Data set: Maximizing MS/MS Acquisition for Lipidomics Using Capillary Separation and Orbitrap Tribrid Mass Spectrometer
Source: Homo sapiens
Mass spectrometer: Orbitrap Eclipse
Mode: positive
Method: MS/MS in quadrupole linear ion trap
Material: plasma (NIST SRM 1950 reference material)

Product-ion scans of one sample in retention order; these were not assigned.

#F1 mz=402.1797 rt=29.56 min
strong (>30%): 98.9881 221.1290 222.0190 224.9901 226.0670 239.1000 240.0551 296.0350 314.0351
medium (5-30%): 166.9451

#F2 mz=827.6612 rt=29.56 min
strong (>30%): 184.0950
medium (5-30%): 86.0820 185.0880 186.0370 644.6541 768.6530

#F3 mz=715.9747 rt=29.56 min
strong (>30%): 385.9410 426.7771 427.8281 469.7940 511.9400 579.8580 592.8860 606.9700
medium (5-30%): 468.8980 485.1040

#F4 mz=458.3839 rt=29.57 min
strong (>30%): 109.1111 127.0731 181.1590 203.1131 308.2060
medium (5-30%): 70.9890 88.0810 185.1660 199.1680 402.2120

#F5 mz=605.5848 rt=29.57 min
strong (>30%): 299.3240 300.3061 346.3580 347.3281 571.6380
medium (5-30%): 95.1111
weak (<5%): 81.0550 97.1111 225.2280 273.2870

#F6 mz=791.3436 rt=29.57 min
strong (>30%): 183.9950 315.3070
medium (5-30%): 86.0900 314.3320 775.3400
weak (<5%): 185.0400 186.0890 609.5520 651.6000 733.7240

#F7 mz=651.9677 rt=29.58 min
strong (>30%): 425.7640 467.7790 509.9060 524.8640 552.1210 583.9171
medium (5-30%): 356.0420 383.9290 468.1851 551.6270

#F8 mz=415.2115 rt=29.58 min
strong (>30%): 119.0820 120.1450
medium (5-30%): 345.9871
weak (<5%): 73.0130 73.9861 91.0200 111.1091 129.0510 202.0320 216.1640

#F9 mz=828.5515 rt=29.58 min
strong (>30%): 184.0421 645.6071
medium (5-30%): 86.0800 146.8430 185.1190 186.0891 769.5790
weak (<5%): 125.0040 623.5291

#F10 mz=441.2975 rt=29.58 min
strong (>30%): 99.0500 352.1140
medium (5-30%): 56.8891 81.0480 111.0781 159.0200 180.9900 315.2640 381.2760 385.1161

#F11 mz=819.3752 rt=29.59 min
strong (>30%): 184.0331 760.5010
medium (5-30%): 86.0420 185.1241 342.2950 636.5640 802.3680
weak (<5%): 86.9900 146.8280 614.6931

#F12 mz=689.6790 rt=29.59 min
strong (>30%): 183.9991
weak (<5%): 85.0060 339.2750

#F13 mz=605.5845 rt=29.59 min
strong (>30%): 300.2610 347.3620 348.3281 439.2250 495.2910 551.3491 572.5840
medium (5-30%): 299.2810 301.2721 346.4260

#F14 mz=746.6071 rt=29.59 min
strong (>30%): 184.1100
medium (5-30%): 185.0630 186.0580 624.5800
weak (<5%): 86.0360 147.0141 385.3170 607.5671

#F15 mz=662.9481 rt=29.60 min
strong (>30%): 455.8790 470.7531 496.3411 497.8960 512.8461 540.0060 621.8790
medium (5-30%): 413.9861 526.8810 552.4480

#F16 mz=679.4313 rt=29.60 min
strong (>30%): 511.2851
medium (5-30%): 455.1851 567.2681
weak (<5%): 184.0111

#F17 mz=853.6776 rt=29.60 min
strong (>30%): 184.0720
medium (5-30%): 86.1120 185.0060 186.0760 670.6650 853.6860
weak (<5%): 124.9591 187.0320 794.6440

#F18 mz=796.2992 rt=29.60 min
strong (>30%): 184.0500 613.6620
medium (5-30%): 737.6190
weak (<5%): 147.0470 185.0891 612.6820

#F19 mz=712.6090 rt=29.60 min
strong (>30%): 439.3281 453.3880 537.5400 571.6000
medium (5-30%): 71.0780 81.0691 425.1980 507.9170 523.7020 575.9221

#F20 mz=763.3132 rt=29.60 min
strong (>30%): 184.0121
medium (5-30%): 185.0361 186.1290 286.2690
weak (<5%): 86.0431 639.5961 746.2200

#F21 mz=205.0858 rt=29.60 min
strong (>30%): 56.9960 119.1381 122.0281 125.1241 149.9780 164.1661 177.9960 188.0301
medium (5-30%): 87.9021 94.0720

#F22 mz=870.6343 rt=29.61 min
strong (>30%): 184.0590 811.6611
medium (5-30%): 86.0850 109.0251 146.9580 185.0040 186.0500 419.1210 665.5730 687.5131

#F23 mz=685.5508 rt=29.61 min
strong (>30%): 570.5931
medium (5-30%): 184.0340 225.2341 355.9770 360.0551 429.9810
weak (<5%): 149.1081 239.1230 272.2730 358.9780

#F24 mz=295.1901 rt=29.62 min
strong (>30%): 225.0020
medium (5-30%): 72.9990 91.0971 226.9940
weak (<5%): 95.0880 123.1121 175.1620 221.1020 249.2551 277.1711

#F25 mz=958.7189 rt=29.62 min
strong (>30%): 104.1260 184.0860 262.3170 263.1080
medium (5-30%): 264.2761 586.4561 617.7840 635.4791 651.3430 690.4291

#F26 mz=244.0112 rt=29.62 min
strong (>30%): 54.9961 83.1031
medium (5-30%): 73.0461 141.0390 160.0681 216.0830
weak (<5%): 112.0351 113.9570 187.9960 226.0341

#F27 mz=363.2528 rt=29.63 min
strong (>30%): 56.9650 148.9510 250.9411
medium (5-30%): 71.0680 94.9671 99.0811 102.0841 202.1000 291.1720 307.0930

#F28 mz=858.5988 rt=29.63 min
strong (>30%): 184.0441 675.5850 799.5800
medium (5-30%): 86.1060 146.8421 185.0851 385.2031 386.3701 653.6470 858.6071

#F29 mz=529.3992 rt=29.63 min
strong (>30%): 104.0530 184.0540 529.4020
medium (5-30%): 511.4440
weak (<5%): 86.0960 258.1790 346.2920

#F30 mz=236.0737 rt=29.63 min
strong (>30%): 56.9660 95.0250 141.0300 180.0220 219.0511
medium (5-30%): 58.9551 77.0050 104.0570 133.1171 178.9960

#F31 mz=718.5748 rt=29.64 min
strong (>30%): 184.0831
medium (5-30%): 184.9830 578.4871
weak (<5%): 86.0190

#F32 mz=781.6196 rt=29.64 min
strong (>30%): 146.9230 184.0990 389.3590 390.3490 598.5991 722.5311
medium (5-30%): 86.1021 392.3220 393.2761 576.5731

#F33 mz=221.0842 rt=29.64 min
strong (>30%): 149.0100
medium (5-30%): 73.0660 75.0620 91.0260 93.0711 208.9900
weak (<5%): 95.0861 121.0470 176.9590 181.0810

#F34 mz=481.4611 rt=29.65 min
strong (>30%): 67.0640 85.1050 95.0260 113.0220 421.2680
medium (5-30%): 71.0040 130.9800 142.0220 369.7151 420.9561

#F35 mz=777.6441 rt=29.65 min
strong (>30%): 184.0710 185.0840 186.0560
medium (5-30%): 86.0481 187.0701 718.4850
weak (<5%): 146.9750 512.9210 594.3651 594.7161

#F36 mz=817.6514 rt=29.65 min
strong (>30%): 184.0690
medium (5-30%): 86.0260 185.1181 186.1250 758.6151 817.6411
weak (<5%): 146.8840 634.4730

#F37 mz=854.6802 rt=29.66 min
strong (>30%): 184.0511 185.0150 186.0181
medium (5-30%): 187.0280 671.6430
weak (<5%): 87.0540 125.0751 795.5740

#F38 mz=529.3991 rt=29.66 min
strong (>30%): 104.1050 184.0121
medium (5-30%): 86.0410 105.0540 185.0580 264.2190 369.3070 512.4531
weak (<5%): 355.7521 453.2610

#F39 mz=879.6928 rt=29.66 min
strong (>30%): 184.0000 185.1301
medium (5-30%): 86.0490 186.1130 879.6981

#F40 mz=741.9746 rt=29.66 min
strong (>30%): 184.0940 185.0460 618.9351
medium (5-30%): 185.8560 186.1810 467.8620 509.7330 536.8980 537.2391 682.4280

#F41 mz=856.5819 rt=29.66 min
strong (>30%): 184.0630 385.2260 673.5660
medium (5-30%): 146.9360 184.9361 472.3951 651.5720 797.5441
weak (<5%): 185.9881 761.5591

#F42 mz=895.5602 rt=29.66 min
strong (>30%): 306.0231
medium (5-30%): 104.0941 147.0111 184.0760 205.9300 718.5770 751.6230 777.6351 810.6451
weak (<5%): 610.7030

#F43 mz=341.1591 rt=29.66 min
strong (>30%): 73.0311 91.0210 99.0580 324.9080
medium (5-30%): 54.9691 56.9520 70.9680 81.0490 85.0331 323.1650

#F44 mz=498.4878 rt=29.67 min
strong (>30%): 66.9611 84.9810 95.0460 104.0630 113.0571 131.0741 184.0980 185.0560 480.3590
medium (5-30%): 186.1970

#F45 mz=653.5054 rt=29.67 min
strong (>30%): 541.4421 597.5110
medium (5-30%): 485.2691
weak (<5%): 68.9980 81.0731 82.9860 97.0750 184.0041 356.2001 427.8300

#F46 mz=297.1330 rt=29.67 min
strong (>30%): 56.9580 225.0121 226.9940
medium (5-30%): 54.9650 69.0020 73.0681 91.0880 97.1030 229.0890 282.9040

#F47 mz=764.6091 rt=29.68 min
strong (>30%): 184.0741
medium (5-30%): 86.1011 102.1351 185.1040 186.0590 187.0670 262.2680 623.5790 705.5361 764.6141

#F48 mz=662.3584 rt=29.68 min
strong (>30%): 313.2180 545.2651 627.4110
medium (5-30%): 73.9870 159.1540 315.3271 339.3160 389.3590 407.2810 645.3580

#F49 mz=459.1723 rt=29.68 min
strong (>30%): 148.9931 158.9021 167.0480 222.0560 225.0790 226.0390 238.9940 239.9720 300.0481 383.3030

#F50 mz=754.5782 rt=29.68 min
strong (>30%): 184.0950
medium (5-30%): 185.0701 186.1120 570.6171

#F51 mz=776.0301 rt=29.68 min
strong (>30%): 184.0260 185.0320 186.0370
medium (5-30%): 512.7100 513.0470 516.5710 544.9630
weak (<5%): 470.7990 595.4230 608.1021

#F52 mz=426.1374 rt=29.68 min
strong (>30%): 229.0311 271.0650 349.0510 355.7591
medium (5-30%): 101.1080 331.7881 370.1721 383.6970 384.0770 408.3460

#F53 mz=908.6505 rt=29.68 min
strong (>30%): 264.2401 305.9620 630.6160 648.6080
medium (5-30%): 102.1390 184.0820 299.0201 307.3290 359.0441 570.8940

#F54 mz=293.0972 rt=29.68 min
strong (>30%): 101.0690 123.0740 149.0030
medium (5-30%): 56.9700 58.9891 95.1221 135.0760 193.1420 197.1200 237.1101

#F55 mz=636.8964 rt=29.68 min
strong (>30%): 337.3021 338.2601 339.2430 340.2420 429.7010 602.6420
medium (5-30%): 401.7381 471.9210 499.8271 513.8600

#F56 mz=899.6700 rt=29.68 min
strong (>30%): 146.9280 184.0930 716.6550 840.6401
medium (5-30%): 83.0490 86.1090 694.6440 717.4670 839.6730
weak (<5%): 280.7541

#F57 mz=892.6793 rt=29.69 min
strong (>30%): 184.0280
medium (5-30%): 315.2130 624.6260 875.2950
weak (<5%): 86.0380 104.0490 264.2350 265.1170 689.5701 807.7250

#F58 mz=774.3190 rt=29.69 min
strong (>30%): 184.0260 185.0300
medium (5-30%): 86.0991 146.9380 186.0681 593.5341
weak (<5%): 315.3370 316.2800 571.5750 717.5620

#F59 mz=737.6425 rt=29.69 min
strong (>30%): 184.0670 613.6890
medium (5-30%): 146.9090 184.9951 612.6440
weak (<5%): 185.9890 552.2960 573.5490 591.5760 608.5200

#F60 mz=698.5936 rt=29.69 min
strong (>30%): 221.1250 225.0350 239.0551 295.1420 299.0140 425.3490 551.5170
medium (5-30%): 148.9540 167.0840 368.9320

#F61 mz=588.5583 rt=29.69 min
strong (>30%): 299.2550 346.3380 570.5281
medium (5-30%): 81.0530 95.1210 97.0911 225.2200 236.1760 254.3071 272.2510

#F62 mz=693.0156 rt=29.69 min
strong (>30%): 424.7921 466.9890 508.8600 523.9920 550.9011 551.2141
medium (5-30%): 398.7180 481.7161 582.8391 632.8930

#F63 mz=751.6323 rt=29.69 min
strong (>30%): 184.0970 185.0880
medium (5-30%): 146.8750 186.0341 568.5790 627.5540
weak (<5%): 187.0780 361.3260 605.5950 692.6070

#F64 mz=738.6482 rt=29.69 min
strong (>30%): 184.1210
medium (5-30%): 86.0900 185.0400 185.9890 599.6151
weak (<5%): 147.0170 313.2941 557.5220 617.7131 681.3240

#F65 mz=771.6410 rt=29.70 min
strong (>30%): 184.0701 712.5760
medium (5-30%): 86.0761 146.9091 185.0060 566.6110
weak (<5%): 71.0171 85.0480 588.5891 630.5941

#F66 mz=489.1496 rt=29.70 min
strong (>30%): 104.9960 123.0400 377.2290 411.0280 433.1081
medium (5-30%): 119.0631 149.0790 400.9771 411.4250 419.0320

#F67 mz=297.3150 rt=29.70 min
strong (>30%): 54.9181 57.0620 225.0901 227.0341 282.9690
medium (5-30%): 69.0290 73.0191 85.0151 95.0480 96.9571

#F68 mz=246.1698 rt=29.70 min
strong (>30%): 68.9710 115.0840
medium (5-30%): 54.9810 83.0791 97.0740 129.0650 141.0751 162.0010 217.9250 228.1710

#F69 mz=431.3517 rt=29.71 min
strong (>30%): 167.0950 361.0770
medium (5-30%): 70.9720 73.0580 149.1060 150.9830 165.0570 193.0131 207.1980 413.4160

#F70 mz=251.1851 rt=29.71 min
strong (>30%): 56.9850 60.0440 98.9761 196.0220 224.1450 235.1530
medium (5-30%): 95.0261 101.0270 149.0510 234.1320

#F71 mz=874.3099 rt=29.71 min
strong (>30%): 184.1120 314.3130
medium (5-30%): 86.0940 691.6670 815.6990
weak (<5%): 104.0861 125.0010 146.9010 814.6580

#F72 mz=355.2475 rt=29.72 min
strong (>30%): 72.9741 91.0701 284.9991
medium (5-30%): 56.9411 94.9971 147.0920 249.2110 267.1541 269.0180 277.0750

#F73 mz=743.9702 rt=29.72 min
strong (>30%): 184.0790 511.9070
medium (5-30%): 185.0350 427.7120 454.9790 496.8351 497.1440 510.7920 538.8220 620.9470

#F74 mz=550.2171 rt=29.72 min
strong (>30%): 384.7610 426.6660 468.8380
medium (5-30%): 221.1180 239.1120 241.0510 356.8581 427.0870 497.2820 510.9820

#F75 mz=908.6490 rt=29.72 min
strong (>30%): 184.0521 264.2131 265.1901 282.8560 300.9980 305.9820 366.8130 630.9020 631.4351 649.6151

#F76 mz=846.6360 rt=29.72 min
strong (>30%): 184.0470 663.5731 787.6401
medium (5-30%): 147.0530 265.3151 283.3031 666.7180 788.0140
weak (<5%): 286.2340 641.5770

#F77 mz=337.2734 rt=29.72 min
strong (>30%): 56.9110 66.9960 69.0110 81.0080 83.0141 95.0260 109.1260 221.0860 249.2200 277.1570

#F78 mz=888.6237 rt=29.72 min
strong (>30%): 184.1090 638.6320 762.6030 830.6390
medium (5-30%): 86.0680 329.2631 621.7550 629.3801 706.5790 745.4420

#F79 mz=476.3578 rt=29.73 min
strong (>30%): 149.0291 167.0611 221.0750 224.9711 239.0130 295.1320 299.1140 369.1180
medium (5-30%): 281.0850 381.3170

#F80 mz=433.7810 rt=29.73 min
strong (>30%): 99.0090
medium (5-30%): 102.0570 123.0721 184.0671 202.0820 209.0060 210.9230 234.1210 334.7000 384.7180

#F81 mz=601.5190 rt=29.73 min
strong (>30%): 66.9310 69.0130 81.0500 83.0370 262.2040 412.8501 454.7851 496.8200 584.5770
medium (5-30%): 201.0670

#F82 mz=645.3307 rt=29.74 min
strong (>30%): 159.0580 545.2711 627.4150
medium (5-30%): 73.0610 313.2440 323.0571 339.1200 405.0950 406.9770 545.6570

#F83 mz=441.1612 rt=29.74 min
strong (>30%): 99.0810 352.1130
medium (5-30%): 81.0350 95.0720 159.0420 265.1451 329.1660 357.0100 381.3020 385.1290

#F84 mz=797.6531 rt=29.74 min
strong (>30%): 184.0600
medium (5-30%): 86.0751 185.0101 614.6910 738.6720
weak (<5%): 146.9610 613.5840

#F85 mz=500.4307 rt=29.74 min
strong (>30%): 74.0060
medium (5-30%): 203.0240 444.2010
weak (<5%): 174.9200 211.2070 400.1861 440.1910 441.3480 443.2760 447.4891

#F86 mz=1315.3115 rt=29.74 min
strong (>30%): 104.1250 184.0621 505.7220 534.3781 585.2680 762.7920 827.5520 831.0580 900.3060 1004.3850

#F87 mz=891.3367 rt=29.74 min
strong (>30%): 184.0470 314.3030 315.1590
medium (5-30%): 355.1480 643.9760 856.8381 875.2670
weak (<5%): 104.0570 148.9620 821.7661

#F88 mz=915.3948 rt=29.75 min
strong (>30%): 142.0871
medium (5-30%): 87.9940 202.0830 327.1571 506.0221 629.2120 785.2530 788.7310 815.8680 847.3791

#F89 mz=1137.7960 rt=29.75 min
strong (>30%): 264.2770 265.2940
medium (5-30%): 184.1220 266.1161 283.2400 613.7761 630.4551 631.6480 632.2120 633.6100

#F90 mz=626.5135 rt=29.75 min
strong (>30%): 149.0701 167.0040 221.1140 223.0650 225.0791 239.1470 241.0961 295.1220 299.0100 301.0060

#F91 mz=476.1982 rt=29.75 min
strong (>30%): 141.9921
medium (5-30%): 149.0420 221.0050 222.1600 223.9750 226.0461 228.0810 240.9890 298.1380 372.1230

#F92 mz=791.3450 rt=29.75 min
strong (>30%): 184.0320
medium (5-30%): 86.0111 264.2061 314.3080 315.3581
weak (<5%): 184.9521 651.5081 733.7051 775.4610

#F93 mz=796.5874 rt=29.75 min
strong (>30%): 184.1051
medium (5-30%): 613.5651 737.6190
weak (<5%): 185.0070 591.6281

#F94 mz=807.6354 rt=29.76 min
strong (>30%): 184.0181
medium (5-30%): 86.1071 185.0231 624.6400 748.6050
weak (<5%): 147.0130 602.5660

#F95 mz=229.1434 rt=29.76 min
strong (>30%): 100.1190
medium (5-30%): 68.9641 88.1240 115.0971
weak (<5%): 54.9281 83.0350 97.1351 142.0570

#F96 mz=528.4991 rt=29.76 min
strong (>30%): 102.1180
medium (5-30%): 85.0150 89.0560 183.9350 283.2530
weak (<5%): 133.1110 228.8240 328.1261 510.2360 510.5500

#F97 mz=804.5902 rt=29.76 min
strong (>30%): 184.0260 621.5361 745.5030
medium (5-30%): 86.0920 146.9061 185.0161 495.3351 551.3740 607.3970 804.5920

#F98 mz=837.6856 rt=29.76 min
strong (>30%): 183.9590
medium (5-30%): 86.0751 185.0410 654.6420 778.6240 837.6900
weak (<5%): 125.0260 162.9530

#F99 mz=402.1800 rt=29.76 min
strong (>30%): 99.0861 100.0210 225.9830
medium (5-30%): 171.0871 221.1410 222.0460 225.0090 240.2040 296.0390 296.3530

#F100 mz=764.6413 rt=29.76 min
strong (>30%): 184.0941 467.3850 491.4210 575.4860 640.6810
medium (5-30%): 102.1370 185.0580 186.1090 623.5751 705.6050
